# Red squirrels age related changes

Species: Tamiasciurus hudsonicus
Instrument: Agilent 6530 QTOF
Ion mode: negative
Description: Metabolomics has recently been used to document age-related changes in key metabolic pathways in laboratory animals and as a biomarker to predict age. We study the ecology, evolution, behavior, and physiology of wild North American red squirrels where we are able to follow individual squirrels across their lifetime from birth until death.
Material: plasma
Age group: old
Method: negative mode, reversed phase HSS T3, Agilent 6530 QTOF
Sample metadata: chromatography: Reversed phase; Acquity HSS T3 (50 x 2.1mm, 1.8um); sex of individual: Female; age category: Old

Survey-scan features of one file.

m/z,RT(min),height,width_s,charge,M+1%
231.931,24.82,2.0e3,8,-,-
922.582,24.83,3.5e3,7,1,54
586.498,24.83,3.3e3,3,1,30
964.543,24.83,1.9e3,4,1,56
845.570,24.83,1.8e3,7,-,-
115.956,24.83,1.3e3,9,-,-
180.973,24.83,1.2e3,18,-,-
163.898,24.83,1.9e3,9,-,-
362.945,24.83,1.8e3,7,-,-
203.972,24.83,1.4e3,7,-,-
803.572,24.84,1.7e3,4,-,-
869.583,24.84,1.2e3,4,-,-
801.611,24.85,5.9e3,4,-,-
857.526,24.88,2.5e3,7,-,-
931.725,24.88,2.3e3,8,-,-
760.531,24.88,1.5e3,4,1,42
890.531,24.88,2.7e3,11,1,66
148.930,24.88,1.3e3,10,-,-
788.581,24.89,7.9e3,6,1,50
744.554,24.89,2.9e3,7,1,47
774.544,24.91,3.8e3,5,1,52
515.289,24.93,5.1e3,4,1,33
496.287,24.93,4.9e3,4,-,-
816.599,24.93,2.1e3,3,1,56
932.726,24.93,1.5e3,8,1,57
754.542,24.93,1.5e3,5,1,57
435.346,24.93,7.4e3,4,1,27
736.529,24.94,1.4e3,7,-,-
863.555,24.95,2.2e3,14,-,-
864.546,24.95,1.9e3,8,1,40
540.313,24.95,1.9e3,4,-,-
159.948,24.95,1.8e3,4,-,-
940.551,24.97,3.0e3,6,1,56
231.931,24.97,2.4e3,8,-,-
777.607,24.97,1.8e3,4,-,-
934.536,24.97,1.6e3,6,1,60
203.972,24.98,2.1e3,5,-,-
802.564,24.98,1.8e3,9,1,64
362.946,24.98,2.3e3,6,1,34
173.957,24.99,5.3e3,4,-,-
946.578,24.99,5.2e3,4,1,60
868.565,24.99,3.9e3,4,1,54
906.586,24.99,2.7e3,4,1,70
159.946,24.99,1.7e3,7,-,-
171.945,24.99,1.7e3,8,-,-
134.892,24.99,1.5e3,6,-,-
164.925,24.99,1.3e3,9,-,-
163.898,25.00,3.0e3,7,-,-
119.908,25.00,2.3e3,5,-,-
393.373,25.01,1.4e3,5,-,-
858.543,25.01,1.3e3,3,-,-
882.593,25.02,1.7e3,5,-,-
118.925,25.02,1.4e3,8,-,-
789.611,25.03,4.1e3,4,-,-
842.592,25.03,4.1e3,6,1,55
966.565,25.03,1.6e3,3,-,-
866.590,25.03,1.7e3,6,1,37
916.539,25.03,1.5e3,4,1,72
750.543,25.04,6.6e3,4,1,50
147.927,25.04,2.0e3,11,-,-
748.529,25.05,6.6e3,4,1,51
922.580,25.05,5.3e3,5,1,57
833.557,25.05,4.6e3,4,-,-
659.489,25.06,2.8e3,5,1,39
940.539,25.06,1.8e3,5,-,-
754.545,25.07,1.7e3,5,1,42
736.529,25.09,5.1e3,5,1,53
835.536,25.09,1.3e3,9,1,36
672.579,25.11,2.7e3,5,1,46
914.477,25.11,1.6e3,5,1,49
762.542,25.15,1.8e3,7,1,46
834.564,25.16,2.2e3,7,-,-
712.529,25.17,4.6e3,4,1,42
642.567,25.17,2.5e3,7,1,44
770.569,25.17,2.0e3,5,-,-
890.478,25.18,1.8e3,5,1,53
750.545,25.19,6.3e3,5,1,45
774.543,25.19,3.6e3,5,1,53
800.625,25.19,2.4e3,5,1,53
883.537,25.20,3.0e3,35,1,60
916.542,25.21,3.2e3,17,1,66
810.529,25.21,2.4e3,6,-,-
780.554,25.21,1.9e3,5,1,62
147.927,25.22,2.2e3,10,-,-
174.954,25.23,3.7e3,4,-,-
794.565,25.23,1.8e3,7,1,73
635.489,25.23,1.5e3,5,1,44
132.868,25.23,1.5e3,26,-,-
960.548,25.23,1.4e3,12,1,68
889.562,25.23,1.9e3,10,-,-
859.536,25.23,1.7e3,7,-,-
880.607,25.24,7.9e3,5,1,60
922.581,25.24,1.6e3,12,1,68
132.942,25.24,1.5e3,22,-,-
948.595,25.24,1.3e3,3,1,76
966.566,25.25,3.1e3,11,1,52
764.579,25.25,2.8e3,4,1,54
890.549,25.25,1.5e3,12,1,58
136.893,25.25,1.2e3,4,-,-
881.609,25.26,4.0e3,6,1,42
